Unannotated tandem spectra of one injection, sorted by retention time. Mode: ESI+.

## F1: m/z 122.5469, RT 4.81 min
<pre>
56.9648: 29
61.0072: 4
70.0124: 39
79.0175: 100
88.0228: 14
</pre>

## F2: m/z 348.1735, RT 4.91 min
<pre>
109.1010: 2
147.0408: 7
148.0470: 19
149.0531: 5
151.0752: 4
152.0810: 5
179.0669: 35
180.0731: 100
181.0793: 28
</pre>

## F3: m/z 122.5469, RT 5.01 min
<pre>
56.9649: 30
61.0072: 4
70.0124: 39
79.0176: 100
88.0229: 13
</pre>

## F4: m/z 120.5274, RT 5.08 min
<pre>
56.9650: 3
61.0108: 6
63.9978: 13
74.0600: 3
76.9981: 7
79.0211: 100
80.0245: 4
86.0034: 39
95.0087: 18
</pre>

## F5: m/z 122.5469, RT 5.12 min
<pre>
56.9649: 29
61.0072: 4
70.0124: 38
79.0176: 100
88.0229: 13
</pre>

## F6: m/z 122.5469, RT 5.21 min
<pre>
56.9649: 29
61.0072: 4
70.0124: 39
79.0176: 100
88.0229: 13
</pre>

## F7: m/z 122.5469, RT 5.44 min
<pre>
56.9648: 29
61.0072: 4
70.0124: 40
79.0176: 100
88.0229: 13
</pre>

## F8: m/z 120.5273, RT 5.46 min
<pre>
61.0108: 5
63.9978: 12
74.0599: 3
76.9981: 5
79.0211: 100
80.0245: 3
86.0034: 33
95.0087: 15
</pre>

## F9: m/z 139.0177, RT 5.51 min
<pre>
56.9650: 100
79.0212: 16
94.0651: 4
97.9912: 7
109.0950: 3
116.0051: 4
122.0680: 3
</pre>

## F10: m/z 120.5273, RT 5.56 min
<pre>
61.0108: 5
63.9978: 12
74.0600: 4
76.9982: 7
79.0211: 100
80.0244: 4
86.0034: 32
95.0088: 15
</pre>

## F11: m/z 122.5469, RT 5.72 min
<pre>
56.9649: 30
61.0072: 4
70.0124: 41
79.0176: 100
88.0229: 12
</pre>

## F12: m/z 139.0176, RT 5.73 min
<pre>
56.9649: 100
79.0211: 18
94.0648: 4
97.9911: 11
116.0048: 4
122.0682: 4
</pre>

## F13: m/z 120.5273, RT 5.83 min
<pre>
61.0108: 5
63.9978: 12
74.0600: 3
76.9981: 5
79.0211: 100
80.0244: 3
86.0034: 27
95.0087: 14
</pre>

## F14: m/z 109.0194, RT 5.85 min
<pre>
67.0542: 4
74.9975: 6
77.0009: 12
81.0338: 2
81.0699: 6
84.0030: 3
86.0063: 100
95.0116: 14
</pre>

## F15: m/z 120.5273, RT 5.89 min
<pre>
61.0108: 5
63.9978: 12
74.0599: 4
76.9981: 5
79.0211: 100
80.0244: 4
86.0034: 30
95.0087: 13
</pre>

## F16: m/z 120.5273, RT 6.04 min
<pre>
61.0107: 5
63.9978: 12
74.0599: 4
76.9981: 6
79.0211: 100
80.0244: 3
86.0034: 26
95.0087: 14
</pre>

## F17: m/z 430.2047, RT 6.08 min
<pre>
149.0741: 12
152.0752: 100
223.1121: 11
261.1263: 16
412.1948: 3
</pre>

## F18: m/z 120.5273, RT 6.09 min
<pre>
61.0107: 5
63.9978: 12
74.0599: 4
76.9981: 5
79.0211: 100
80.0245: 3
86.0034: 25
95.0087: 13
</pre>

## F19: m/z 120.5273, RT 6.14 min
<pre>
61.0107: 5
63.9978: 12
74.0599: 4
76.9981: 4
79.0211: 100
80.0244: 3
86.0034: 25
95.0087: 12
</pre>

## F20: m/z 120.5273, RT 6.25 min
<pre>
56.0496: 2
61.0107: 5
63.9978: 12
74.0600: 5
76.9981: 5
79.0211: 100
80.0245: 4
86.0034: 27
95.0087: 13
</pre>

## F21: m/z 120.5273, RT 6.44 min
<pre>
61.0107: 5
63.9978: 12
74.0599: 5
76.9981: 5
79.0211: 100
80.0244: 4
86.0034: 26
95.0087: 12
</pre>

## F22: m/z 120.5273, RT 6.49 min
<pre>
56.0496: 2
61.0107: 5
63.9978: 13
74.0599: 4
76.9981: 5
79.0211: 100
80.0244: 3
86.0034: 25
95.0087: 10
</pre>

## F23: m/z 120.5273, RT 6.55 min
<pre>
56.0497: 2
61.0107: 6
63.9978: 12
74.0599: 4
76.9981: 4
79.0211: 100
80.0244: 4
86.0034: 26
95.0087: 12
</pre>

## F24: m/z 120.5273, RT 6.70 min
<pre>
56.0497: 2
61.0108: 5
63.9978: 13
74.0599: 5
76.9981: 4
79.0211: 100
80.0244: 3
86.0034: 21
95.0087: 11
</pre>

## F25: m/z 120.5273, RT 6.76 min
<pre>
56.0497: 2
61.0108: 5
63.9978: 12
74.0599: 5
76.9981: 5
79.0211: 100
80.0245: 4
86.0034: 22
95.0088: 11
</pre>

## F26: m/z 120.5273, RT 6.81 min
<pre>
56.0497: 2
61.0108: 5
63.9978: 13
74.0599: 5
76.9981: 3
79.0211: 100
80.0245: 3
86.0034: 23
93.0697: 2
95.0087: 10
</pre>

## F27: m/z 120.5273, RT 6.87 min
<pre>
56.0497: 2
61.0108: 5
63.9978: 13
74.0599: 5
76.9982: 5
79.0211: 100
80.0245: 3
86.0034: 23
95.0087: 10
</pre>

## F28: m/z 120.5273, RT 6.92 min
<pre>
56.0497: 3
61.0108: 5
63.9978: 13
74.0600: 5
76.9981: 4
79.0211: 100
80.0244: 4
86.0034: 23
95.0087: 11
</pre>

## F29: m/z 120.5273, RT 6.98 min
<pre>
56.0496: 2
61.0108: 6
63.9978: 12
74.0600: 5
76.9981: 4
79.0211: 100
80.0245: 4
86.0034: 19
95.0087: 10
</pre>

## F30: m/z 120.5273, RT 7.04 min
<pre>
56.0496: 2
61.0108: 5
63.9978: 12
74.0599: 5
76.9981: 3
79.0211: 100
80.0245: 3
86.0034: 19
95.0087: 10
</pre>

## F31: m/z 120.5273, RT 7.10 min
<pre>
56.0497: 2
61.0107: 6
63.9978: 12
74.0599: 5
76.9982: 4
79.0211: 100
80.0244: 4
86.0034: 21
93.0697: 2
95.0087: 9
</pre>

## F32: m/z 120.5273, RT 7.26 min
<pre>
56.0497: 3
61.0108: 5
63.9978: 12
74.0599: 6
76.9982: 4
79.0211: 100
80.0245: 3
86.0034: 19
95.0088: 10
</pre>

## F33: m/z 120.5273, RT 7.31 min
<pre>
56.0497: 2
61.0107: 6
63.9978: 13
74.0599: 5
76.9981: 2
79.0211: 100
80.0245: 4
86.0034: 19
95.0087: 13
</pre>

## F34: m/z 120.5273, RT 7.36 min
<pre>
56.0497: 2
61.0107: 5
63.9978: 12
74.0599: 6
76.9981: 4
79.0211: 100
80.0245: 3
86.0034: 18
95.0087: 9
</pre>

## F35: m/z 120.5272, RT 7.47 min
<pre>
56.0497: 3
61.0107: 5
63.9978: 11
74.0599: 6
76.9981: 3
79.0211: 100
80.0245: 4
86.0034: 19
95.0087: 9
</pre>

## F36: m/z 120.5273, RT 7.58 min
<pre>
56.0496: 3
61.0107: 5
63.9978: 11
74.0599: 6
76.9981: 4
79.0211: 100
80.0245: 3
86.0034: 18
95.0087: 9
</pre>

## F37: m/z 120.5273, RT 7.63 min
<pre>
56.0497: 3
61.0107: 5
63.9978: 12
74.0599: 6
76.9981: 4
79.0211: 100
80.0245: 3
86.0034: 19
95.0087: 8
</pre>

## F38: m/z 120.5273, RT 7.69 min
<pre>
56.0497: 3
61.0108: 5
63.9978: 12
74.0599: 7
76.9981: 3
79.0211: 100
80.0244: 3
86.0034: 17
93.0696: 2
95.0088: 7
</pre>

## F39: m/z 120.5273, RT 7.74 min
<pre>
56.0497: 3
61.0108: 5
63.9978: 12
74.0599: 6
76.9981: 4
79.0211: 100
80.0245: 4
86.0034: 17
95.0087: 7
</pre>

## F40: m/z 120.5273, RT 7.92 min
<pre>
56.0496: 3
61.0107: 6
63.9977: 12
74.0599: 6
76.9981: 3
79.0210: 100
80.0244: 3
86.0033: 18
93.0697: 5
95.0086: 9
</pre>

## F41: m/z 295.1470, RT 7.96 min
<pre>
153.0874: 10
154.0939: 100
155.1001: 40
295.1478: 4
</pre>

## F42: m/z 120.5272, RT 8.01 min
<pre>
56.0496: 3
61.0107: 6
63.9978: 12
74.0599: 8
76.9981: 2
79.0211: 100
80.0245: 3
86.0034: 17
93.0697: 3
95.0087: 9
</pre>

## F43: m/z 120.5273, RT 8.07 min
<pre>
56.0497: 4
61.0108: 5
63.9978: 12
74.0599: 8
76.9981: 4
79.0211: 100
80.0245: 4
86.0034: 16
93.0698: 3
95.0088: 7
102.0549: 2
</pre>

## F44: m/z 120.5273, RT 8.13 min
<pre>
56.0497: 3
61.0107: 6
63.9978: 12
74.0600: 7
76.9981: 2
79.0211: 100
80.0245: 3
86.0034: 16
93.0696: 2
95.0087: 9
</pre>

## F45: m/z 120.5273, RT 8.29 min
<pre>
56.0497: 4
61.0108: 5
63.9978: 12
74.0600: 8
76.9981: 3
79.0211: 100
80.0245: 4
86.0034: 16
93.0697: 2
95.0087: 8
102.0548: 2
</pre>

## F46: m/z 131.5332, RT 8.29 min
<pre>
56.9649: 2
78.9986: 4
79.0177: 4
84.0442: 3
85.0475: 5
86.0963: 17
88.0041: 100
97.0094: 49
100.0140: 4
111.0200: 5
115.9639: 17
116.9718: 5
</pre>

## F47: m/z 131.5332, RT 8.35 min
<pre>
56.9649: 2
78.9986: 4
79.0177: 4
84.0443: 3
85.0475: 6
86.0962: 16
88.0040: 100
97.0093: 50
100.0140: 4
111.0200: 6
115.9638: 18
116.9718: 5
</pre>

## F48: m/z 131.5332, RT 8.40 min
<pre>
56.9649: 2
78.9986: 4
79.0177: 4
84.0442: 3
85.0475: 5
86.0963: 15
88.0040: 100
97.0094: 47
100.0140: 4
111.0200: 6
115.9638: 17
116.9718: 5
</pre>

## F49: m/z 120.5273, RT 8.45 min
<pre>
56.0497: 4
61.0108: 5
63.9978: 13
74.0599: 7
76.9982: 3
79.0211: 100
80.0245: 3
86.0034: 13
93.0697: 2
95.0087: 6
102.0549: 2
</pre>

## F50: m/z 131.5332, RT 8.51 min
<pre>
56.9649: 2
78.9986: 4
79.0177: 4
84.0443: 3
85.0475: 5
86.0963: 15
88.0041: 100
97.0094: 47
100.0141: 4
111.0200: 6
115.9639: 17
116.9719: 4
</pre>

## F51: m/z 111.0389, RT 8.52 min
<pre>
83.0488: 9
87.0040: 8
88.0042: 100
88.0230: 24
97.0096: 91
</pre>

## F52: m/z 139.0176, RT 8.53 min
<pre>
56.9650: 100
79.0210: 5
94.0649: 3
97.9912: 11
122.0679: 10
</pre>

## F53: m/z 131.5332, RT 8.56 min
<pre>
78.9986: 5
79.0176: 4
84.0441: 2
85.0475: 4
86.0962: 14
88.0040: 100
97.0093: 46
100.0140: 4
111.0199: 6
115.9638: 17
116.9717: 4
</pre>

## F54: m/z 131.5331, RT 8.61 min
<pre>
78.9986: 4
79.0177: 3
84.0443: 2
85.0475: 5
86.0962: 14
88.0040: 100
97.0093: 47
100.0140: 4
111.0200: 6
115.9638: 17
116.9719: 5
</pre>

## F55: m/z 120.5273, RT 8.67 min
<pre>
56.0496: 4
61.0107: 6
63.9978: 12
74.0599: 8
76.9980: 2
79.0211: 100
80.0245: 3
86.0034: 12
95.0087: 7
102.0548: 2
</pre>

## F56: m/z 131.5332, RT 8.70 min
<pre>
78.9986: 4
79.0177: 3
84.0442: 2
85.0475: 4
86.0962: 14
88.0040: 100
97.0093: 46
100.0140: 4
111.0200: 6
115.9638: 18
116.9719: 5
</pre>

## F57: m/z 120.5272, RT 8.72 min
<pre>
56.0496: 4
61.0107: 5
63.9978: 13
74.0599: 10
76.9981: 2
79.0211: 100
80.0245: 3
86.0034: 16
93.0698: 2
95.0087: 6
102.0547: 2
</pre>

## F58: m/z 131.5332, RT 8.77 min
<pre>
78.9985: 4
79.0177: 3
84.0442: 2
85.0475: 4
86.0962: 13
88.0040: 100
97.0093: 46
100.0140: 4
111.0200: 5
115.9638: 18
116.9719: 4
</pre>

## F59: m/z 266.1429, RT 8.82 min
<pre>
124.0834: 5
125.0897: 100
126.0960: 40
266.1429: 11
</pre>

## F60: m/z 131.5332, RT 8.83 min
<pre>
78.9986: 4
79.0176: 3
85.0475: 4
86.0962: 12
88.0040: 100
97.0093: 47
100.0139: 4
111.0200: 5
115.9638: 18
116.9718: 4
</pre>

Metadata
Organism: Nicotiana benthamiana
Mass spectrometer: Q Exactive
Preparation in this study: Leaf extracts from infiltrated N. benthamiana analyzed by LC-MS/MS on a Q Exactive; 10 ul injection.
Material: leaf
Genotype: expressing PmSPS1, PmSPS2 and PmOMT4
Treatment: cinnamic acid-d6 injection
Study: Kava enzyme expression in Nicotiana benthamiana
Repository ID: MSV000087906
